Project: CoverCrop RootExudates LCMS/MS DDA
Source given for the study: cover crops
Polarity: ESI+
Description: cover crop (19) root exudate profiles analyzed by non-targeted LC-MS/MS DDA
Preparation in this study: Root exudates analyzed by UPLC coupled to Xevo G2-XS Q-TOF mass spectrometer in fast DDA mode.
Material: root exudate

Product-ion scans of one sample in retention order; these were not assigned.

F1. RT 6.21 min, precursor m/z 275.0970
91.054[57]
105.033[100]
105.072[16]
111.079[11]
143.093[14]
145.030[16]
155.086[35]
163.119[14]
183.118[22]
211.112[20]

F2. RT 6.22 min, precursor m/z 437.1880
114.090[10]
309.258[10]
320.128[25]
349.232[12]
377.208[10]
379.205[11]
401.199[100]
409.226[24]
419.221[10]
419.245[16]

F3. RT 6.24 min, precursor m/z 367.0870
137.104[24]
140.082[17]
161.059[34]
171.002[16]
204.984[16]
247.058[78]
248.057[15]
263.083[16]
292.164[15]
309.075[100]

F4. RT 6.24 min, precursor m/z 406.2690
114.092[59]
210.149[46]
220.191[56]
241.059[45]
243.069[86]
243.080[100]
306.216[70]
347.195[57]
349.169[54]
365.153[45]

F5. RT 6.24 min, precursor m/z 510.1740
114.090[27]
133.093[20]
232.067[100]
232.079[31]
261.088[59]
301.111[26]
333.280[24]
389.816[16]
449.222[18]
502.918[16]

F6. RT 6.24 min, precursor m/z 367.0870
114.090[29]
149.024[22]
154.969[21]
207.048[19]
207.131[16]
213.008[27]
247.056[22]
247.065[18]
265.104[18]
309.076[100]

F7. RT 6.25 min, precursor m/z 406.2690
86.068[54]
225.071[52]
226.051[100]
241.117[69]
243.076[71]
292.110[72]
347.192[64]
365.165[52]
389.228[56]
389.291[48]

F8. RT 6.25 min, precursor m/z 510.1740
114.092[83]
155.132[45]
232.068[100]
232.078[90]
261.083[35]
265.174[37]
275.705[34]
296.258[60]
447.303[45]
492.254[36]

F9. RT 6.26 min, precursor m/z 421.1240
87.044[31]
111.045[7]
129.056[17]
149.024[28]
157.049[88]
189.054[8]
207.065[32]
215.091[100]
265.107[12]
273.166[11]

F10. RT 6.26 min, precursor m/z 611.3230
241.080[98]
351.123[78]
439.108[74]
461.153[94]
477.770[69]
528.265[64]
537.191[79]
537.208[69]
551.330[89]
582.726[100]

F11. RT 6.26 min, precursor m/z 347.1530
110.107[100]
114.100[56]
170.115[67]
216.100[54]
220.152[86]
259.140[52]
265.195[67]
268.094[59]
271.130[49]
330.220[58]

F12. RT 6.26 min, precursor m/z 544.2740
175.111[57]
263.749[57]
319.043[79]
337.214[58]
363.100[63]
378.307[82]
385.135[57]
416.806[69]
508.232[100]
509.329[80]

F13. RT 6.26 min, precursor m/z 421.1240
87.043[28]
129.055[19]
149.023[26]
157.049[86]
189.056[9]
207.065[29]
215.091[100]
216.094[8]
265.108[16]
273.174[11]

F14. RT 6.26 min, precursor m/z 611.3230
166.127[47]
207.065[57]
268.209[33]
279.106[45]
345.065[36]
461.153[49]
491.553[62]
537.205[51]
559.426[100]
567.233[37]

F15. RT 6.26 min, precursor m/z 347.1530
105.077[73]
166.126[57]
182.091[79]
213.062[73]
249.110[58]
262.102[82]
262.111[100]
264.109[56]
305.137[61]
312.123[65]

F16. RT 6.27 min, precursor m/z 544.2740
114.091[100]
149.020[32]
319.910[27]
323.240[29]
370.245[29]
400.231[27]
438.249[23]
445.321[25]
497.236[25]
503.194[34]

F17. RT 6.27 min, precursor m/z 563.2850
114.085[9]
149.023[30]
149.032[10]
207.061[100]
207.073[81]
219.029[10]
245.119[9]
372.151[8]
435.233[8]
492.668[8]

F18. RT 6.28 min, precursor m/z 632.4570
133.088[52]
260.144[80]
341.242[46]
466.041[82]
479.159[56]
517.386[100]
544.398[60]
559.425[76]
585.778[79]
589.237[46]

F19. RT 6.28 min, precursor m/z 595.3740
216.076[8]
256.162[8]
265.105[9]
406.000[16]
412.173[8]
451.165[9]
519.155[8]
532.952[10]
586.468[9]
595.368[100]

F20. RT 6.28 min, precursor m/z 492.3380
114.094[69]
196.175[56]
207.062[100]
227.177[74]
314.286[63]
317.156[43]
446.239[50]
474.331[44]
475.223[55]
475.254[42]

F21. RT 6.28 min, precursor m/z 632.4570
295.232[60]
298.106[96]
361.038[62]
544.412[83]
552.461[67]
575.247[100]
583.432[82]
587.178[63]
592.238[73]
597.328[60]

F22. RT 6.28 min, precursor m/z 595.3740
102.067[9]
209.171[8]
221.744[8]
352.079[8]
397.313[11]
430.925[9]
472.364[11]
522.270[10]
542.436[8]
595.367[100]

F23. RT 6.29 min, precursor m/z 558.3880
84.083[18]
114.091[47]
228.162[27]
268.227[23]
281.112[100]
281.123[30]
301.077[50]
329.925[23]
416.327[21]
462.027[22]

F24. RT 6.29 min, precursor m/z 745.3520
339.037[2]
443.161[2]
597.348[2]
693.239[2]
704.383[2]
705.145[2]
707.835[2]
728.296[2]
737.061[2]
745.361[100]

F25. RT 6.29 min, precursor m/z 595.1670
114.092[100]
207.063[56]
210.150[68]
213.194[74]
322.260[56]
341.260[59]
420.202[63]
505.844[97]
531.414[80]
547.745[76]

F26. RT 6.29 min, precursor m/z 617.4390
114.090[69]
207.059[74]
346.219[100]
360.081[90]
439.334[78]
458.762[74]
541.454[72]
593.750[84]
598.198[99]
600.358[88]

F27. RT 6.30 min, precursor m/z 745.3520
339.033[3]
441.682[2]
443.072[2]
562.056[3]
597.351[2]
644.907[2]
666.855[4]
730.276[2]
741.150[6]
745.362[100]

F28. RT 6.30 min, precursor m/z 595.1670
114.098[62]
157.048[60]
207.063[69]
210.147[52]
268.219[67]
396.297[99]
446.349[58]
505.395[55]
531.428[100]
587.948[58]

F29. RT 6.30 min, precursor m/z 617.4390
210.152[21]
248.112[18]
358.203[20]
404.282[16]
545.917[21]
564.934[15]
593.666[19]
603.347[16]
612.951[12]
617.447[100]

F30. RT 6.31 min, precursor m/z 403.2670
114.093[11]
133.079[10]
203.118[6]
221.128[15]
229.063[5]
259.130[5]
303.208[100]
304.210[9]
321.217[62]
363.135[5]

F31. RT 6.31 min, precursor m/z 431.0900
149.019[52]
149.028[99]
160.077[54]
187.093[40]
207.065[100]
207.107[78]
245.185[38]
265.107[47]
270.173[53]
323.784[37]

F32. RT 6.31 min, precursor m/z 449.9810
83.087[55]
114.089[67]
149.025[100]
150.033[72]
207.062[84]
207.073[96]
208.072[61]
268.211[58]
270.177[68]
440.375[65]

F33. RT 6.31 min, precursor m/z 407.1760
84.095[61]
149.019[94]
189.100[80]
228.038[100]
259.149[63]
280.075[64]
319.163[61]
326.175[74]
378.142[68]
389.225[89]

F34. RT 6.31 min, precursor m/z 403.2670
114.088[17]
189.063[10]
207.066[9]
221.129[28]
236.022[9]
285.193[29]
303.207[100]
321.216[50]
321.236[9]
322.210[15]

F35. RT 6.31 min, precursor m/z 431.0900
114.091[14]
144.098[12]
149.024[100]
207.069[48]
265.107[25]
331.210[23]
339.245[17]
368.232[14]
413.159[17]
413.220[13]

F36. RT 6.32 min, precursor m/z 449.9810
114.092[100]
114.100[75]
148.123[52]
149.027[43]
196.175[46]
207.066[71]
229.053[51]
324.760[50]
433.187[51]
446.858[82]

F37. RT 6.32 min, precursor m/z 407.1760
114.093[54]
126.062[38]
157.104[59]
291.070[42]
321.123[38]
325.167[49]
326.279[41]
389.234[100]
389.251[46]
407.171[75]

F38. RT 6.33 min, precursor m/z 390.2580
84.060[40]
138.064[49]
149.025[85]
164.120[41]
178.088[100]
213.198[40]
278.180[42]
308.222[58]
358.136[39]
373.202[72]

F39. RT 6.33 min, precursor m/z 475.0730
114.090[16]
114.098[7]
119.011[28]
121.023[100]
121.029[29]
149.023[7]
209.165[10]
227.182[11]
285.152[13]
435.350[10]

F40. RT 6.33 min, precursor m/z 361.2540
149.023[20]
179.121[69]
197.131[51]
235.184[14]
261.200[20]
262.171[18]
279.206[100]
279.226[14]
280.214[15]
300.265[13]

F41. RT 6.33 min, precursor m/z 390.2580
138.056[83]
149.026[100]
178.088[28]
196.097[29]
220.126[30]
220.134[81]
278.175[29]
308.234[36]
333.171[28]
355.095[30]

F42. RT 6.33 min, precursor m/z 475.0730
114.091[13]
121.023[100]
121.030[61]
149.026[16]
207.061[12]
209.168[14]
213.201[15]
392.232[13]
446.342[11]
458.320[12]

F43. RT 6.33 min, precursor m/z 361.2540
114.096[34]
179.115[29]
197.121[22]
197.135[19]
207.075[19]
262.199[18]
279.204[100]
279.220[61]
280.217[22]
343.283[23]

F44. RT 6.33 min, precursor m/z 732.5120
216.083[2]
237.132[2]
352.258[2]
456.126[2]
471.166[4]
565.824[3]
700.542[3]
706.395[3]
711.483[3]
732.519[100]

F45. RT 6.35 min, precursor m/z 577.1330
149.025[54]
179.035[5]
207.065[100]
352.997[8]
355.078[18]
355.092[7]
363.104[8]
411.041[65]
412.041[6]
559.055[6]

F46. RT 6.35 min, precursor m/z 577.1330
149.023[59]
207.065[100]
208.068[4]
309.051[3]
352.998[9]
355.081[23]
363.108[6]
411.038[73]
412.041[5]

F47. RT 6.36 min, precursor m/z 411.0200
114.093[44]
139.078[15]
149.023[100]
196.171[10]
197.027[10]
204.978[14]
207.066[40]
210.154[13]
265.228[11]
352.998[67]

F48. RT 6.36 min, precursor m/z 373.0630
149.024[100]
150.028[17]
164.148[9]
192.053[6]
204.983[7]
207.062[12]
220.187[6]
288.089[7]
328.104[7]
355.276[7]

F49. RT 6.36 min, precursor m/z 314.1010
143.082[6]
160.116[7]
186.093[7]
191.003[7]
193.131[6]
205.041[100]
205.050[40]
206.052[9]
232.054[57]
232.122[6]

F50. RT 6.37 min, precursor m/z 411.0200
114.091[52]
121.026[18]
149.023[100]
149.031[36]
166.121[18]
204.978[12]
261.153[15]
263.128[23]
266.214[14]
352.996[55]

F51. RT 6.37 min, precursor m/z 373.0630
121.033[15]
139.094[12]
149.023[100]
150.033[14]
204.983[16]
207.059[12]
207.078[16]
286.267[15]
297.038[19]
356.178[18]

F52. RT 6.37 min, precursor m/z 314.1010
157.049[13]
172.070[12]
191.003[23]
205.043[100]
206.041[17]
206.050[24]
217.029[23]
232.053[50]
232.109[51]
232.118[18]

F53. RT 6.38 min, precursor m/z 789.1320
207.073[4]
417.055[100]
418.059[14]
751.122[14]
752.131[7]
769.145[5]
789.131[5]

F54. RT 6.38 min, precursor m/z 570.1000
149.020[27]
149.029[30]
149.040[9]
149.050[13]
207.066[100]
208.072[17]
265.113[13]
297.051[15]
355.080[41]
512.376[13]

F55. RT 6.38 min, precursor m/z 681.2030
207.065[49]
229.044[62]
229.056[65]
265.103[88]
411.041[100]
529.747[64]
570.111[80]
608.960[40]
623.166[70]
635.096[75]

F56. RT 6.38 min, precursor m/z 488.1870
114.090[4]
114.095[10]
149.023[8]
171.070[6]
207.064[21]
207.074[9]
233.199[7]
265.106[100]
266.110[13]
488.187[10]

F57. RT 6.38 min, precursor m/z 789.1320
207.065[4]
417.055[100]
418.062[14]
742.125[3]
751.124[11]
752.130[5]
789.124[5]

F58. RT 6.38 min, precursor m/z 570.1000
140.074[22]
149.021[35]
149.030[39]
207.067[100]
208.078[23]
247.106[19]
265.104[19]
271.140[18]
380.309[21]
423.255[17]

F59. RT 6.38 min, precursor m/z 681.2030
135.125[54]
207.068[92]
229.050[89]
265.107[44]
434.220[68]
454.382[100]
457.145[44]
457.161[46]
497.172[49]
634.146[55]

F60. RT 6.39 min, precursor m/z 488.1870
114.094[11]
149.024[7]
189.052[4]
207.067[32]
263.124[7]
265.107[100]
266.112[12]
305.271[4]
453.186[4]
488.194[8]

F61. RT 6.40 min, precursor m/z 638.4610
324.759[38]
386.070[28]
424.829[47]
504.398[34]
565.949[59]
572.961[30]
629.486[70]
629.986[44]
630.483[41]
638.464[100]

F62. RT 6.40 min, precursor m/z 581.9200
114.091[99]
213.194[62]
228.162[59]
283.239[67]
381.303[59]
398.305[72]
424.830[100]
425.343[64]
481.876[81]
565.435[86]

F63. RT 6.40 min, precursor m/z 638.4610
114.090[75]
397.303[68]
425.325[49]
538.404[85]
565.946[56]
566.453[100]
573.438[51]
629.974[70]
629.991[95]
630.466[88]

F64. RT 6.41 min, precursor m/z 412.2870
100.114[30]
114.090[30]
114.097[35]
149.022[100]
149.030[52]
164.151[25]
166.128[25]
207.059[28]
207.068[50]
331.069[26]

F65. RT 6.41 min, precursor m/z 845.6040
459.683[2]
519.217[3]
660.001[3]
662.200[3]
735.471[3]
746.491[2]
758.788[2]
784.520[2]
815.226[2]
845.598[100]

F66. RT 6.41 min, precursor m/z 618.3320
207.067[19]
305.236[15]
338.135[15]
528.419[15]
539.381[18]
554.073[17]
580.893[16]
600.330[15]
601.337[48]
618.330[100]

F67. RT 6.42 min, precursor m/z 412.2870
112.112[12]
114.086[12]
114.094[27]
119.086[14]
149.023[100]
181.037[11]
266.212[37]
283.245[12]
293.187[14]
297.037[30]

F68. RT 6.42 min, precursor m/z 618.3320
99.079[44]
207.065[87]
228.165[48]
381.185[62]
415.168[50]
450.318[48]
489.383[44]
545.922[73]
601.324[100]
613.156[47]

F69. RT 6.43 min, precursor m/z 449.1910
175.123[26]
186.117[51]
266.220[31]
269.108[29]
286.080[37]
320.138[41]
408.164[32]
419.206[100]
419.219[65]
420.204[71]

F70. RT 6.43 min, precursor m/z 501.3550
114.090[26]
177.114[16]
207.067[24]
220.194[22]
296.146[21]
331.111[43]
331.129[22]
403.083[15]
403.103[100]
444.161[25]

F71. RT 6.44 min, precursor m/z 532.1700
196.170[57]
228.171[59]
265.101[96]
304.757[94]
312.280[70]
341.256[100]
351.745[52]
439.169[61]
465.877[70]
532.169[72]

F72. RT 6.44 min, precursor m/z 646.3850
99.044[100]
99.050[51]
117.055[26]
133.084[31]
177.110[23]
208.073[46]
231.162[23]
468.353[26]
573.468[31]
629.375[27]

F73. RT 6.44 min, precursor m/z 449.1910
138.068[27]
144.116[35]
186.117[46]
262.079[31]
272.999[29]
280.196[34]
347.146[24]
367.153[27]
376.207[33]
419.209[100]

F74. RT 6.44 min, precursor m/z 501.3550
114.091[27]
195.103[13]
196.170[18]
207.060[16]
211.118[13]
305.103[22]
331.115[20]
403.101[100]
404.105[12]
409.349[11]

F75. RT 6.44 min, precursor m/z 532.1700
114.095[100]
207.072[31]
210.158[47]
301.233[44]
342.258[30]
356.197[30]
398.314[62]
446.358[47]
514.216[34]
515.272[34]

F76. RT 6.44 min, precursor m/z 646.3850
99.044[100]
117.056[96]
139.100[50]
187.126[54]
280.142[54]
325.146[65]
594.953[86]
629.374[53]
630.389[73]
637.459[45]

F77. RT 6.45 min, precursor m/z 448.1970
112.111[71]
207.071[66]
210.142[71]
211.099[64]
217.057[69]
302.163[99]
305.147[61]
307.242[62]
337.125[69]
366.149[100]

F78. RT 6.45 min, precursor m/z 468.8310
100.112[94]
114.088[85]
114.093[92]
210.079[84]
248.224[82]
265.236[100]
268.223[80]
296.253[98]
299.243[89]
322.260[79]

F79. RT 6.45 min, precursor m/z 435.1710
114.091[51]
149.023[27]
228.159[27]
229.047[69]
258.994[27]
286.231[41]
376.189[38]
417.182[28]
417.224[37]
435.175[100]

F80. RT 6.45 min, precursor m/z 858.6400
478.149[2]
629.046[3]
727.203[2]
814.245[2]
838.090[2]
840.437[2]
842.349[2]
842.372[2]
856.105[2]
858.637[100]

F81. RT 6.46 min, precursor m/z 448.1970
72.085[83]
114.092[78]
149.028[66]
150.059[57]
196.177[52]
263.131[63]
288.207[100]
362.139[54]
366.149[64]
431.242[55]

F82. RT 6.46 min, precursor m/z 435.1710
161.032[48]
219.184[48]
226.200[36]
229.050[56]
263.178[36]
265.105[36]
288.157[42]
373.241[40]
412.280[100]
417.250[53]

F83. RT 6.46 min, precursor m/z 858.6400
278.074[4]
363.055[4]
444.182[3]
572.206[5]
605.296[4]
615.204[3]
812.558[3]
819.259[4]
844.757[3]
858.645[100]

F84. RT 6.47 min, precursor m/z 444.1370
114.092[18]
171.005[21]
207.071[17]
265.118[14]
273.077[73]
274.093[17]
345.059[100]
345.076[26]
346.066[35]
426.232[21]

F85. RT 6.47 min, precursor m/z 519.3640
100.107[42]
107.090[31]
149.025[52]
207.061[34]
258.155[36]
265.108[100]
266.201[36]
305.751[63]
370.167[35]
426.653[31]

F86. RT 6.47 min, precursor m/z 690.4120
99.043[93]
133.086[62]
177.110[26]
177.120[40]
205.106[23]
249.137[46]
391.232[27]
494.461[24]
673.402[36]
674.413[100]

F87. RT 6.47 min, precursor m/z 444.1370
114.091[18]
157.060[16]
171.007[16]
177.098[32]
210.155[21]
247.056[17]
273.068[31]
273.076[73]
274.082[26]
345.061[100]

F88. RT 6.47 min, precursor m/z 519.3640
114.088[43]
134.074[45]
149.025[100]
207.070[49]
212.173[46]
244.032[46]
265.111[87]
270.052[42]
339.260[46]
341.236[46]

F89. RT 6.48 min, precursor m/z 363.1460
81.076[18]
98.034[13]
149.025[100]
157.049[21]
205.097[15]
207.073[23]
247.133[15]
303.158[15]
328.063[16]
346.135[13]

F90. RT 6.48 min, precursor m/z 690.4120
99.044[100]
99.054[44]
133.087[83]
265.120[29]
391.239[41]
476.216[43]
673.402[90]
674.395[41]
674.426[37]
690.409[76]

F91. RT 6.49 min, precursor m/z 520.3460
114.093[66]
149.020[49]
196.169[52]
207.065[34]
247.188[39]
265.106[100]
265.128[34]
279.138[45]
417.804[44]
503.276[36]

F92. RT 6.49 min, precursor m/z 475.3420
114.091[97]
196.181[91]
198.157[99]
207.075[97]
219.075[95]
227.049[82]
266.210[85]
319.247[85]
358.785[93]
387.234[100]

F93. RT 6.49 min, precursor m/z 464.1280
100.114[18]
114.091[100]
149.026[13]
166.126[15]
207.068[12]
210.083[14]
229.050[17]
277.234[23]
280.220[14]
333.266[13]

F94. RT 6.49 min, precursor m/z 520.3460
114.092[26]
207.066[26]
210.156[21]
265.100[28]
265.119[100]
288.084[21]
315.086[20]
421.124[29]
423.799[38]
447.797[19]

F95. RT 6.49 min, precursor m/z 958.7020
634.898[3]
687.311[3]
710.141[4]
776.684[2]
800.068[2]
864.925[2]
883.835[2]
914.528[2]
940.532[2]
958.693[100]

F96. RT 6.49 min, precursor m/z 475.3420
114.093[100]
114.103[60]
149.029[31]
215.078[31]
247.055[36]
265.109[38]
319.268[56]
379.283[29]
393.202[46]
396.325[28]

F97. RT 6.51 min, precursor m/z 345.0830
79.054[17]
126.099[17]
133.109[19]
149.064[21]
185.097[22]
189.093[34]
234.152[29]
262.119[17]
263.119[100]
285.174[19]

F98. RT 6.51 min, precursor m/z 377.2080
178.096[36]
204.077[37]
211.077[35]
233.068[31]
237.111[30]
262.111[45]
318.172[50]
319.121[33]
342.178[36]
377.205[100]

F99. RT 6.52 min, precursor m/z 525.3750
114.091[100]
196.171[65]
207.064[63]
210.150[55]
265.113[63]
296.249[85]
324.755[66]
352.793[80]
402.299[56]
427.029[56]

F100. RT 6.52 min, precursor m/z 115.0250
63.022[17]
63.026[25]
65.041[22]
75.008[40]
75.015[19]
89.033[50]
89.039[100]
89.045[69]
90.036[17]
90.042[27]
